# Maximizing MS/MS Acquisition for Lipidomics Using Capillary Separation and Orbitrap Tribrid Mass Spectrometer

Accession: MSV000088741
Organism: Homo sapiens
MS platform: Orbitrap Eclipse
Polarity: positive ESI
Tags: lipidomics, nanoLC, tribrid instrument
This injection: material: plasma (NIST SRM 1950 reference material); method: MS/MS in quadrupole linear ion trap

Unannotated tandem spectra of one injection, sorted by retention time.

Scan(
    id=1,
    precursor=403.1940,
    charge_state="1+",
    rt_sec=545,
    msms=[(80.9270,18),(90.9940,11),(99.0620,100),(100.0281,38),(123.0410,12),(171.1450,11),(185.0420,12),(197.0950,16),(220.9410,11),(222.1021,22),(224.9931,32),(226.0770,31),(239.0240,19),(239.9920,25),(255.1080,16),(267.0740,12),(271.0901,12),(286.9531,12),(295.1071,10),(296.0891,33),(299.9840,10),(314.1540,12)]
)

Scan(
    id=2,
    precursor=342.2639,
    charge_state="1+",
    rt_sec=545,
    msms=[(54.9971,12),(57.0480,15),(64.9640,9),(72.9501,25),(74.0430,8),(81.0270,19),(91.0031,37),(91.9761,8),(99.0230,55),(100.0080,17),(100.9880,8),(123.1130,30),(143.0261,8),(163.9690,24),(200.7890,8),(201.1991,8),(202.1700,15),(226.0211,13),(264.1310,10),(282.0260,17),(300.0100,62),(342.2630,100)]
)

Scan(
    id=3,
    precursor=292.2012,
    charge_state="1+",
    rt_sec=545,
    msms=[(57.0031,45),(57.9300,30),(68.9610,24),(80.9980,100),(82.8830,37),(86.1210,68),(95.0420,25),(99.1150,34),(102.0800,40),(143.1131,40),(145.0950,24),(150.0010,30),(150.9740,44),(159.0500,43),(164.0051,50),(176.1010,75),(185.1230,47),(202.0800,76),(216.1351,72),(231.8050,26),(232.2210,34),(273.8210,24)]
)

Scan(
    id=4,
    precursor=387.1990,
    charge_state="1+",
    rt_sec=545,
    msms=[(80.9490,26),(102.0861,13),(123.0120,20),(134.9841,30),(143.0701,13),(148.9290,20),(191.0350,14),(221.0370,14),(223.0410,17),(224.9650,28),(226.0040,14),(227.0280,47),(239.0700,13),(241.0081,12),(246.1021,18),(250.8970,10),(255.0060,12),(270.9900,16),(318.9860,10),(327.0390,12),(328.9930,14),(387.2000,100)]
)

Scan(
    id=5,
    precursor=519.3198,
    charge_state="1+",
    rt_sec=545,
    msms=[(102.0881,100),(123.1650,49),(135.9480,21),(149.0490,16),(167.0330,13),(196.9700,21),(201.9640,15),(225.0180,12),(234.2221,27),(255.1281,15),(284.1511,20),(299.1020,67),(335.0700,20),(345.0141,15),(371.2141,16),(376.2881,34),(415.1190,30),(419.1090,47),(453.3700,10),(461.3960,18),(483.4221,58),(485.3050,13)]
)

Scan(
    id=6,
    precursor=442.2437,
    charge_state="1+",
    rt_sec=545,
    msms=[(80.9741,20),(84.0660,20),(98.9800,12),(123.1401,62),(124.1111,15),(143.0740,12),(159.0420,23),(184.1630,28),(202.0820,47),(203.1980,10),(216.1411,100),(217.1290,21),(228.1540,36),(234.7330,18),(284.2520,27),(284.7271,21),(285.2080,42),(291.2580,10),(298.1060,10),(334.6520,16),(335.2120,96),(392.2470,23)]
)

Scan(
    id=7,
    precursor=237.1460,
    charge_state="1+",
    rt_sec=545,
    msms=[(56.9621,53),(58.9441,52),(81.0370,29),(83.0091,30),(90.9400,100),(95.1161,58),(97.0690,31),(107.1030,29),(109.1401,27),(121.1070,39),(123.0380,25),(137.0560,26),(149.0461,43),(159.0630,31),(162.9510,48),(173.0660,29),(177.1930,30),(179.1150,46),(191.0450,40),(195.1330,25),(219.0950,79),(220.0410,54)]
)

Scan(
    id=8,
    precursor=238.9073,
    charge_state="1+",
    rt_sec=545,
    msms=[(44.9341,44),(56.9680,26),(58.9880,12),(64.8880,13),(73.0031,38),(80.9860,21),(89.0780,45),(90.9881,80),(97.0730,9),(98.9480,10),(105.0400,33),(109.1050,14),(119.1170,13),(121.1361,9),(123.0170,18),(133.1090,17),(139.0460,13),(163.1000,15),(164.9680,14),(193.0130,12),(197.0441,11),(221.0950,100)]
)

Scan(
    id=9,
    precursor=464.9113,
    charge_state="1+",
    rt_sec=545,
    msms=[(80.8850,66),(82.9051,22),(90.9990,28),(123.1550,23),(134.9590,100),(193.1010,25),(201.9940,15),(203.0560,17),(216.9020,59),(231.0180,16),(232.9680,19),(260.8361,17),(271.0260,69),(287.1560,15),(288.9800,29),(291.0510,24),(328.9170,36),(339.0911,16),(347.1510,14),(362.0130,32),(407.0110,40),(414.8220,15)]
)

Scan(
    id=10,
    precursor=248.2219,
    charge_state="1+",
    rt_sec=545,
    msms=[(56.9980,14),(69.0910,3),(69.9090,7),(84.9760,4),(88.0121,17),(96.9070,5),(106.0110,100),(119.9921,4),(123.0310,4),(130.1110,4),(132.9070,4),(141.8921,5),(147.9900,4),(159.8901,5),(165.9300,4),(188.0311,5),(190.2361,3),(204.1040,13),(220.0310,5),(221.9250,8),(222.2380,7),(230.0421,11)]
)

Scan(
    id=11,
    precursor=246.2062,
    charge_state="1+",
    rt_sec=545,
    msms=[(54.8920,11),(57.0040,12),(62.0560,18),(69.0851,38),(72.9770,35),(83.1050,18),(84.1040,42),(85.0370,20),(100.9290,51),(101.9911,99),(106.0900,26),(115.0851,52),(123.1390,22),(142.0891,10),(145.0231,23),(145.9921,41),(161.9640,23),(163.9991,100),(189.0940,26),(204.0701,48),(206.0110,14),(221.9540,12)]
)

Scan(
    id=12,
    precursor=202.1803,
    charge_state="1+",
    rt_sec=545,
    msms=[(43.9380,6),(54.9001,1),(57.0161,6),(58.0031,2),(61.9701,36),(67.0590,2),(81.0171,3),(83.0201,2),(84.0981,8),(85.0861,8),(88.0580,2),(99.1210,5),(101.0060,2),(102.0461,100),(114.0431,1),(115.0470,2),(145.0831,10),(146.0680,3),(184.0970,1)]
)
